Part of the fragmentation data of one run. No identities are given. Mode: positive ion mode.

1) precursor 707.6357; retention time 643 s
59.0629 <999> | 383.3702 <78> | 383.3819 <233> | 384.3632 <1000> | 385.3655 <934> | 385.3803 <156> | 386.3917 <624> | 707.6257 <513>

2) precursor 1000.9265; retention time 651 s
88.1145 <138> | 579.5232 <36> | 579.5473 <12> | 643.5120 <32> | 866.8103 <41> | 873.7406 <16> | 915.7751 <23> | 940.6846 <22> | 940.8649 <10> | 1000.9233 <1000>

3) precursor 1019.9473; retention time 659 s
161.1349 <11> | 369.3510 <449> | 651.6050 <17> | 731.6611 <19> | 737.6912 <29> | 937.8085 <149> | 1019.9479 <1000>

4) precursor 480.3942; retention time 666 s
88.1132 <1000> | 89.1158 <376> | 90.1181 <31> | 102.1286 <20> | 372.9653 <26> | 463.1152 <34> | 480.3952 <957>

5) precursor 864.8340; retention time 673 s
549.4841 <59> | 563.5372 <179> | 565.5524 <1000> | 577.5173 <135> | 591.5696 <802> | 593.5818 <355> | 619.5990 <77> | 782.5572 <35> | 847.8146 <173> | 864.8322 <978>

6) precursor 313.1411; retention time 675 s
65.0412 <37> | 91.0565 <786> | 105.0334 <47> | 137.0970 <40> | 149.0240 <1000> | 187.0302 <31> | 205.0891 <295> | 239.0724 <141> | 269.0318 <234> | 313.1452 <474>

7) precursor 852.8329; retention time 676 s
537.4823 <64> | 537.5228 <86> | 551.5018 <53> | 551.5482 <129> | 565.5512 <408> | 579.5356 <143> | 579.5715 <1000> | 593.5856 <486> | 607.6019 <62> | 835.8154 <129>

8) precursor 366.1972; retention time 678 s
88.1131 <433> | 102.1307 <23> | 201.0462 <150> | 279.0941 <1000> | 331.2546 <20> | 366.2006 <254>

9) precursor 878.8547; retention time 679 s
577.5200 <457> | 578.5203 <310> | 579.5306 <424> | 579.5710 <885> | 591.5662 <367> | 593.5839 <253> | 605.5688 <1000> | 607.5974 <190> | 619.5964 <383> | 861.8230 <284>

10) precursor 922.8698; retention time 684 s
551.5078 <83> | 577.5223 <102> | 579.5286 <66> | 607.5619 <44> | 621.5891 <194> | 622.6154 <50> | 635.5947 <35> | 649.6120 <259> | 663.6336 <41> | 922.8801 <1000>

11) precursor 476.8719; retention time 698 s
88.1146 <1000> | 441.3241 <344>

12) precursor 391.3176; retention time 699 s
71.0874 <29> | 113.1331 <22> | 121.0282 <22> | 149.0234 <1000> | 167.0339 <120> | 279.1592 <69>

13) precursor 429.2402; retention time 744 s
88.1121 <49> | 102.1293 <51> | 103.1303 <28> | 165.0914 <66> | 325.0012 <20> | 341.0152 <21> | 369.1965 <21> | 371.1639 <35> | 383.3316 <17> | 429.2399 <1000>

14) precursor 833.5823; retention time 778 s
184.0721 <20> | 355.0634 <11> | 650.5078 <62> | 737.4472 <14> | 773.3987 <29> | 773.4323 <15> | 773.5999 <13> | 774.5145 <112> | 774.5986 <15> | 833.5859 <1000>

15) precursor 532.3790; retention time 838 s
115.0218 <28> | 143.0165 <230> | 161.0252 <25> | 277.2168 <27> | 329.2140 <288> | 403.2294 <31> | 515.3592 <87> | 515.4131 <1000> | 532.3843 <510>

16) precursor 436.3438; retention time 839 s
88.1136 <196> | 102.1296 <91> | 149.0237 <365> | 167.0336 <74> | 279.1581 <76> | 316.0006 <73> | 349.1807 <72> | 391.2840 <407> | 419.3155 <160> | 436.3409 <1000>

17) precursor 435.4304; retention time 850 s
88.1137 <1000> | 348.2213 <202> | 352.1996 <254> | 352.2283 <244> | 353.1822 <193> | 355.2819 <204> | 375.0677 <220> | 375.2433 <189> | 417.3289 <166> | 435.4250 <497>

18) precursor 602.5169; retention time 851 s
88.1130 <1000> | 212.1206 <253> | 416.2574 <96> | 417.2606 <132> | 440.3756 <98> | 441.3872 <103> | 525.2111 <161> | 542.2814 <91> | 585.4324 <66> | 600.6552 <67>

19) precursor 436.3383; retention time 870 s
88.1141 <186> | 102.1293 <76> | 149.0239 <350> | 167.0352 <52> | 271.9717 <113> | 348.0327 <50> | 349.2167 <25> | 391.2869 <323> | 419.3191 <79> | 436.3409 <1000>

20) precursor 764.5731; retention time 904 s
88.1129 <6> | 102.1286 <107> | 184.0750 <7> | 413.2634 <5> | 579.5330 <235> | 623.4973 <6> | 705.5012 <6> | 764.5720 <1000>

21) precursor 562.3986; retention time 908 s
88.1134 <218> | 102.1302 <16> | 413.2842 <22> | 504.1914 <9> | 562.3994 <1000>

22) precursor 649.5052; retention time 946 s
88.1129 <156> | 562.4002 <1000> | 649.5060 <310>

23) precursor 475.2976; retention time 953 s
251.0499 <203> | 295.1923 <274> | 307.1146 <105> | 363.1746 <337> | 414.9540 <162> | 415.0257 <104> | 415.1420 <116> | 415.2749 <139> | 419.2327 <210> | 475.2930 <1000>

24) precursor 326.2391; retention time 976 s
84.0844 <30> | 88.1132 <1000> | 102.1304 <42> | 107.9671 <135> | 181.0130 <108> | 265.9551 <251> | 265.9879 <39> | 266.1486 <29> | 309.1468 <31> | 309.2251 <203>

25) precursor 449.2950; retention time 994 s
59.0629 <1000> | 88.1129 <22> | 102.1287 <23>

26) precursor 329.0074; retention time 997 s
98.9846 <1000> | 107.9669 <47> | 174.9920 <350> | 176.9897 <240> | 181.0481 <54> | 247.0049 <54> | 251.0002 <281> | 252.9963 <359> | 268.9266 <117> | 329.0034 <985>

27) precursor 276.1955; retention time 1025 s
98.9761 <318> | 114.9501 <99> | 155.9771 <159> | 156.9622 <103> | 158.0124 <678> | 216.0544 <264> | 220.1313 <252> | 234.1846 <848> | 259.1558 <109> | 276.1948 <1000>

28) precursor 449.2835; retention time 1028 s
59.0627 <902> | 88.1141 <20> | 102.1291 <40> | 344.9560 <28> | 350.3451 <34> | 389.0439 <27> | 405.0293 <25> | 449.2898 <1000>

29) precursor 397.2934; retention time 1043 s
88.1136 <110> | 173.0408 <78> | 258.9354 <66> | 276.9482 <159> | 285.1658 <90> | 336.9670 <193> | 336.9960 <70> | 338.9649 <62> | 339.1570 <73> | 397.2951 <1000>

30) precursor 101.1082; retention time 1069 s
54.0461 <12> | 55.0583 <91> | 56.0602 <160> | 59.0638 <397> | 60.0499 <22> | 60.0870 <13> | 83.0863 <18> | 84.0917 <177> | 101.1098 <1000>

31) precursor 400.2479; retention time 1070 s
74.1006 <30> | 88.1132 <1000> | 121.0645 <33> | 165.0930 <25> | 271.1512 <151> | 295.9537 <24> | 383.2504 <28> | 383.2811 <135> | 383.2943 <32> | 400.2482 <529>

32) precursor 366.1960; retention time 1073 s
88.1131 <277> | 201.0457 <142> | 223.1071 <57> | 279.0927 <1000> | 286.8943 <47> | 296.9121 <86> | 314.9218 <51> | 331.9583 <113> | 348.9839 <54> | 366.1950 <422>

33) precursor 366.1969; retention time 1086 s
88.1131 <288> | 201.0426 <82> | 201.0528 <39> | 223.1142 <41> | 264.9533 <41> | 265.1327 <48> | 279.0947 <1000> | 282.1897 <34> | 296.9072 <35> | 366.2022 <390>

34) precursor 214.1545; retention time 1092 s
85.0417 <123> | 113.0347 <461> | 123.0827 <42> | 127.0870 <177> | 130.0986 <131> | 155.0829 <473> | 172.9835 <49> | 179.0709 <56> | 197.1260 <1000> | 214.1580 <857>

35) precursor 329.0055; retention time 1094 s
80.9780 <53> | 98.9849 <1000> | 174.9913 <506> | 176.9872 <203> | 251.0030 <195> | 252.9979 <417> | 270.1492 <89> | 294.2073 <37> | 310.8819 <60> | 329.0018 <978>

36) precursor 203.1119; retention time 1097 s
82.9988 <1000> | 101.0088 <748> | 101.9498 <160> | 119.0217 <59> | 125.0245 <58> | 143.0178 <267> | 143.0324 <58> | 143.0551 <830> | 161.0660 <57> | 203.1115 <501>

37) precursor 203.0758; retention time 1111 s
82.9986 <990> | 101.0090 <848> | 101.9522 <65> | 119.0154 <38> | 143.0182 <208> | 143.0548 <1000> | 161.0633 <89> | 161.0917 <47> | 162.0108 <43> | 203.0795 <73>

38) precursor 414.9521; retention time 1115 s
88.1131 <149> | 102.1311 <77> | 232.9070 <79> | 234.8882 <82> | 256.9634 <1000> | 294.9249 <78> | 310.8437 <80> | 312.9192 <80> | 354.9079 <113> | 414.9521 <884>

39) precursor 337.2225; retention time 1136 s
98.9755 <100> | 172.9437 <112> | 214.9496 <76> | 214.9908 <83> | 216.9483 <1000> | 254.1502 <135> | 256.9644 <151> | 277.0076 <178> | 279.0945 <139> | 337.2236 <563>

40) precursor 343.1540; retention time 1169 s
88.1123 <220> | 105.0308 <180> | 163.0755 <588> | 178.8959 <258> | 194.9242 <234> | 238.9172 <233> | 241.9865 <234> | 256.1653 <348> | 260.9562 <298> | 282.9777 <1000>

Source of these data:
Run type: pooled QC
Study: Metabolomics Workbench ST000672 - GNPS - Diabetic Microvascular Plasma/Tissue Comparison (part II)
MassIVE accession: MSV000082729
